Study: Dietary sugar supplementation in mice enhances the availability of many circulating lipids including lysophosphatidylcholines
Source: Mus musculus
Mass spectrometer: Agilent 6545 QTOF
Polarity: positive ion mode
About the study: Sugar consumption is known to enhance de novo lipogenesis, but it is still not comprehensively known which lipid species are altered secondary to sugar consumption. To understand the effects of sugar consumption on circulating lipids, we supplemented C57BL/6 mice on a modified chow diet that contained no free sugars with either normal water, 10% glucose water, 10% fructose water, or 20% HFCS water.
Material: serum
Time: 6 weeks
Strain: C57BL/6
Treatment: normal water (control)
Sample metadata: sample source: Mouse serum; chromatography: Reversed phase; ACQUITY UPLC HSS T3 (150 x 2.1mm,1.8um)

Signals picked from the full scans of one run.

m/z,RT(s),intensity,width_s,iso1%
637.5,709,2.9e2,3,-
536.4,710,1.2e3,5,44
816.6,710,9.9e2,6,53
259.2,710,6.6e2,5,-
315.2,710,4.7e2,6,-
549.4,710,3.5e2,5,-
336.3,710,9.6e2,10,-
472.4,710,8.8e2,7,48
388.3,710,6.4e2,5,-
484.4,710,4.0e2,16,-
409.3,711,8.7e2,5,-
550.9,711,3.7e2,2,-
459.4,711,7.1e2,6,-
354.3,712,6.2e2,6,-
593.4,713,4.0e2,12,-
904.7,718,3.2e2,4,-
772.6,718,8.1e2,8,-
748.8,718,2.9e2,4,-
990.7,719,2.5e2,6,-
858.7,720,3.6e2,7,-
773.6,720,3.4e2,8,-
236.9,720,2.9e2,10,-
723.6,721,7.1e2,7,56
660.5,721,3.2e2,10,-
748.7,721,3.0e2,5,-
682.8,722,4.2e2,84,-
434.8,722,3.9e2,24,-
632.8,722,2.9e2,4,-
615.5,723,3.9e2,6,-
968.8,723,2.7e2,8,-
549.4,724,3.3e2,4,-
527.4,724,3.1e2,3,-
880.7,724,3.1e2,4,-
582.4,724,5.2e2,5,-
860.7,724,3.8e2,12,-
550.9,724,3.5e2,13,-
474.4,726,6.0e2,8,-
848.5,726,4.1e2,12,-
904.7,726,2.9e2,6,-
728.6,726,8.0e2,6,42
748.7,727,2.8e2,7,-
572.4,727,4.2e2,35,-
880.7,728,3.3e2,2,-
616.5,728,3.8e2,40,-
760.5,729,4.3e2,92,-
892.5,729,3.1e2,11,-
858.7,729,3.5e2,4,-
286.9,730,3.6e2,9,-
1094.6,730,4.9e2,7,-
704.5,730,3.6e2,8,-
458.4,731,8.4e2,6,42
716.4,732,4.1e2,9,-
880.7,732,2.7e2,8,-
1094.9,734,8.1e2,15,43
638.8,734,8.9e2,140,-
1094.7,734,7.8e2,12,45
412.9,734,3.6e2,14,-
858.7,734,3.1e2,4,-
593.4,734,3.1e2,9,-
456.8,735,3.4e2,11,-
236.9,735,2.8e2,7,-
1095.1,736,7.9e2,14,-
684.6,737,7.4e2,8,-
528.4,737,4.0e2,36,-
848.5,737,4.0e2,35,-
772.6,737,3.3e2,7,-
716.4,738,3.4e2,4,-
576.2,738,3.3e2,3,-
892.5,738,3.1e2,13,-
473.2,739,1.1e3,4,-
711.4,739,1.5e3,3,-
679.4,739,7.9e2,10,-
660.5,739,3.4e2,3,-
224.9,740,2.8e2,3,-
1095.4,740,6.3e2,13,-
792.8,741,3.8e2,7,-
680.4,741,6.3e2,7,-
1258.6,742,8.2e2,4,74
750.5,742,7.0e2,5,59
565.2,742,5.6e2,6,-
841.2,742,3.6e2,4,-
902.6,742,6.6e2,6,57
819.3,742,4.2e2,3,-
1280.6,742,3.1e2,3,-
661.3,743,9.1e2,7,-
1241.6,743,4.1e2,3,-
681.4,743,3.0e2,3,-
640.5,747,6.4e2,9,-
224.9,747,3.5e2,6,-
716.4,748,3.2e2,3,-
214.9,748,2.6e2,4,-
858.7,749,4.1e2,10,-
880.7,750,2.6e2,6,-
684.6,750,3.2e2,6,-
804.5,751,4.4e2,75,-
484.4,751,3.2e2,3,-
286.9,754,3.2e2,15,-
412.9,754,3.0e2,3,-
728.6,754,2.6e2,8,-
596.5,757,4.8e2,10,-
572.4,757,3.7e2,3,-
672.4,757,2.4e2,6,-
385.2,758,3.1e2,2,-
712.5,759,8.3e2,4,49
726.5,759,3.1e2,3,-
892.5,760,2.5e2,7,-
484.4,760,6.3e2,9,-
593.6,760,5.6e2,7,-
278.2,760,3.7e2,4,-
483.4,760,3.2e2,3,-
610.8,760,2.5e2,5,-
642.4,761,8.0e2,5,-
615.5,761,6.5e2,5,-
421.3,761,4.7e2,7,-
836.8,761,4.0e2,8,-
638.3,761,3.3e2,3,-
880.7,761,3.1e2,10,-
473.3,761,2.7e2,2,-
305.3,761,6.5e2,7,-
623.6,761,6.4e2,4,52
1094.9,761,5.9e2,8,-
435.3,761,5.1e2,4,-
1095.4,761,4.8e2,6,-
356.4,761,4.7e2,4,-
669.4,761,4.2e2,4,-
560.4,761,3.5e2,3,-
528.4,761,3.4e2,5,-
1012.7,761,2.9e2,7,-
574.4,761,2.6e2,3,-
645.6,762,8.7e2,4,42
1095.2,762,6.0e2,8,-
430.4,762,4.1e2,6,-
350.3,762,4.0e2,2,-
550.9,762,4.0e2,5,-
266.2,762,3.8e2,5,-
716.4,762,3.4e2,11,-
202.9,763,9.3e2,65,-
638.8,763,7.6e2,72,-
276.3,763,7.2e2,5,-
792.8,763,5.4e2,22,-
307.3,763,5.1e2,4,-
329.2,763,4.6e2,4,-
456.8,763,4.4e2,16,-
968.8,763,4.3e2,5,-
412.9,763,3.5e2,6,-
418.9,763,1.8e3,91,-
280.3,763,1.2e3,9,27
640.5,763,4.6e2,5,-
434.8,763,4.2e2,25,-
858.7,763,3.6e2,7,-
654.8,763,3.3e2,5,-
284.3,764,1.2e3,7,-
671.6,764,5.3e2,3,-
236.9,764,5.1e2,15,-
257.3,764,4.0e2,3,-
594.8,764,9.1e2,6,-
408.3,764,6.6e2,7,-
265.3,764,3.9e2,3,-
632.8,764,3.6e2,15,-
419.3,764,3.5e2,5,-
440.4,764,2.9e2,2,-
214.9,765,4.3e2,7,-
748.8,765,3.0e2,6,-
649.7,765,1.4e3,3,43
224.9,765,4.8e2,28,-
286.9,765,3.1e2,3,-
616.8,766,9.0e2,33,51
376.3,766,1.7e3,11,30
383.4,767,8.0e2,10,-
362.3,768,7.6e2,9,-
552.5,768,5.6e2,7,-
536.4,769,1.2e3,6,43
265.3,769,4.3e2,7,-
167.1,769,7.6e2,5,-
255.3,769,6.4e2,7,-
251.2,769,5.6e2,5,-
195.2,769,5.1e2,6,-
209.2,769,4.3e2,5,-
422.3,769,4.3e2,6,-
191.2,769,4.0e2,4,-
205.2,769,2.9e2,3,-
892.5,769,2.8e2,6,-
227.2,770,5.7e2,4,-
315.2,770,4.0e2,4,-
296.3,770,1.7e3,6,22
163.1,770,7.4e2,6,-
177.2,770,5.1e2,7,-
153.1,771,8.2e2,6,-
660.7,771,5.2e2,16,-
237.2,771,5.0e2,4,-
594.8,771,9.2e2,13,-
223.2,771,4.2e2,7,-
181.2,772,5.5e2,8,-
514.3,772,4.7e2,6,-
836.8,774,3.2e2,9,-
434.9,775,3.4e2,2,-
704.5,776,2.7e2,4,-
572.4,776,3.7e2,24,-
451.4,777,5.2e2,5,-
682.8,777,5.0e2,82,-
290.3,778,7.1e2,10,-
411.4,778,6.1e2,5,-
660.5,778,3.5e2,8,-
848.5,781,4.0e2,28,-
456.8,781,4.0e2,15,-
716.4,781,3.3e2,3,-
672.4,781,2.7e2,7,-
936.6,781,2.7e2,4,-
508.5,782,3.9e2,7,-
484.4,782,3.9e2,10,-
836.8,783,3.4e2,22,-
660.8,783,5.9e2,23,-
462.8,784,1.0e3,165,-
704.2,784,5.2e2,4,-
760.5,785,4.3e2,83,-
702.2,785,8.1e2,5,57
729.2,786,4.2e2,3,74
716.4,786,3.4e2,11,-
572.4,787,3.5e2,6,-
528.4,788,3.7e2,17,-
520.4,788,3.6e2,9,-
748.6,789,2.4e2,2,-
283.3,790,9.7e2,60,-
672.4,790,2.5e2,3,-
620.6,790,8.2e2,8,-
212.2,790,7.3e2,8,-
678.7,791,5.5e2,2,-
240.2,792,8.6e2,6,-
382.4,792,8.3e2,5,-
303.3,792,7.7e2,7,-
254.2,792,7.6e2,6,-
226.2,792,6.8e2,7,-
268.3,792,6.5e2,7,-
286.9,792,4.6e2,35,-
619.6,793,1.8e3,7,-
376.3,793,1.0e3,8,-
170.2,793,7.8e2,5,-
296.3,793,5.0e2,6,-
796.6,793,3.5e2,11,-
858.7,793,3.0e2,7,-
198.2,793,7.0e2,7,-
484.4,793,4.2e2,7,-
621.6,793,3.3e2,5,-
440.4,793,2.9e2,9,-
184.2,794,6.6e2,7,-
676.8,794,2.7e2,3,-
593.6,794,3.3e2,3,-
660.5,795,3.2e2,9,-
616.5,795,4.1e2,40,-
770.8,795,2.9e2,5,-
625.4,797,1.0e3,7,44
420.3,797,5.0e2,31,-
442.3,797,6.1e2,29,-
647.4,797,4.0e2,3,-
520.4,798,7.2e2,9,-
726.5,798,8.4e2,5,58
669.4,798,6.5e2,6,61
224.9,798,4.4e2,10,-
663.4,798,3.7e2,4,-
683.5,799,3.8e2,5,-
434.8,799,3.1e2,7,-
804.5,803,3.2e2,8,-
374.9,804,3.6e2,6,-
704.5,806,3.1e2,3,-
814.8,806,2.7e2,5,-
434.8,806,2.6e2,4,-
752.6,807,4.1e2,25,-
572.4,809,4.2e2,35,-
224.9,809,4.0e2,35,-
660.8,812,4.7e2,16,-
848.5,812,4.0e2,24,-
419.3,813,1.5e3,30,-
457.3,814,4.0e2,6,-
507.4,815,7.6e2,8,-
374.9,817,3.1e2,12,-
484.4,817,4.6e2,7,-
456.8,818,3.5e2,17,-
708.6,818,3.2e2,3,-
716.4,818,3.0e2,5,-
672.4,818,2.8e2,5,-
660.7,819,4.2e2,18,-
304.3,819,2.9e2,4,-
751.6,820,4.0e2,7,-
892.5,821,2.5e2,4,-
1394.8,823,6.3e2,5,82
708.6,823,3.9e2,4,-
1372.8,823,5.7e2,6,75
660.5,823,2.8e2,3,-
517.4,824,3.0e2,2,-
520.4,825,2.9e2,4,-
579.5,825,1.2e3,7,39
286.9,826,4.0e2,21,-
326.3,828,3.5e2,2,-
716.4,828,3.1e2,4,-
484.4,829,3.1e2,8,-
660.8,831,4.1e2,12,-
339.3,831,4.0e2,6,-
520.4,831,3.2e2,8,-
352.4,832,7.1e2,6,-
572.9,832,4.5e2,9,-
352.9,832,2.6e2,5,-
682.8,834,3.7e2,13,-
482.5,835,4.7e2,23,-
484.4,835,3.3e2,7,-
848.5,835,3.2e2,8,-
528.4,835,3.0e2,16,-
804.5,836,4.4e2,42,-
352.9,838,3.1e2,4,-
572.4,838,3.7e2,5,-
716.4,838,2.8e2,3,-
513.4,839,3.5e2,4,-
616.5,839,4.5e2,73,-
660.6,840,3.8e2,9,-
572.4,841,4.0e2,4,-
366.4,845,4.5e2,4,-
224.9,845,4.2e2,7,-
304.3,845,2.6e2,4,-
528.4,848,4.5e2,10,-
467.4,848,3.5e2,3,-
344.3,849,7.8e2,7,-
660.5,849,4.8e2,8,-
848.5,849,3.2e2,7,-
842.6,850,7.1e2,6,58
804.5,850,4.5e2,32,-
871.6,851,3.8e2,3,-
515.4,851,3.7e2,4,-
784.5,852,4.0e2,5,-
484.4,853,3.0e2,4,-
716.4,856,3.2e2,8,-
224.9,856,4.5e2,5,-
528.4,856,4.0e2,37,-
660.7,856,3.9e2,19,-
682.8,857,4.0e2,38,-
805.6,857,3.7e2,4,-
804.6,859,6.0e2,11,-
284.3,860,4.2e2,41,-
740.5,864,4.2e2,5,-
704.5,864,3.0e2,3,-
484.4,864,2.8e2,4,-
716.4,865,3.4e2,12,-
670.5,865,3.3e2,4,-
701.6,866,1.5e3,7,42
723.5,866,3.7e2,4,-
572.9,866,2.8e2,6,-
760.5,867,4.1e2,14,-
864.5,867,2.6e2,3,-
704.5,868,3.4e2,2,-
780.6,869,1.5e3,8,46
751.6,872,6.5e2,7,72
805.6,873,6.1e2,3,-
748.5,873,3.2e2,3,-
672.4,873,2.5e2,4,-
572.9,874,2.5e2,4,-
804.6,875,1.4e3,7,-
824.6,876,3.7e2,14,-
660.8,876,3.6e2,24,-
484.4,876,2.6e2,3,-
892.5,877,3.5e2,16,-
806.6,877,3.2e2,4,-
854.6,878,8.7e2,8,65
224.9,879,4.6e2,22,-
777.2,879,5.0e2,4,-
803.2,879,4.6e2,4,-
776.2,880,5.6e2,5,-
804.6,880,8.4e2,7,67
716.4,880,3.7e2,7,-
554.4,881,4.4e2,7,-
264.9,881,1.2e3,170,-
484.4,882,3.2e2,9,-
620.5,883,1.3e3,6,46
704.5,883,2.5e2,6,-
191.1,883,5.9e2,6,-
877.6,885,8.8e2,6,-
501.4,885,7.4e2,7,-
760.5,885,4.3e2,48,-
563.4,885,2.8e2,4,-
1079.5,886,3.8e2,6,-
1101.4,886,3.4e2,4,-
1057.5,886,2.7e2,3,-
859.5,886,1.3e3,6,53
903.5,886,6.7e2,7,57
878.6,886,3.7e2,4,-
774.6,886,2.7e2,3,-
702.7,887,3.9e2,5,-
362.3,888,1.3e3,6,34
621.6,888,1.1e3,5,37
701.7,888,8.4e2,6,-
652.5,889,1.3e3,5,51
551.3,889,6.7e2,4,-
388.4,890,1.4e3,5,27
731.7,890,5.1e2,3,-
568.4,890,2.9e2,6,-
727.7,891,4.9e2,5,-
286.9,892,3.6e2,9,-
616.8,892,3.4e2,4,-
484.4,893,3.5e2,5,-
528.4,894,4.5e2,8,-
224.9,894,3.7e2,11,-
805.5,894,2.4e2,3,-
616.5,894,3.5e2,16,-
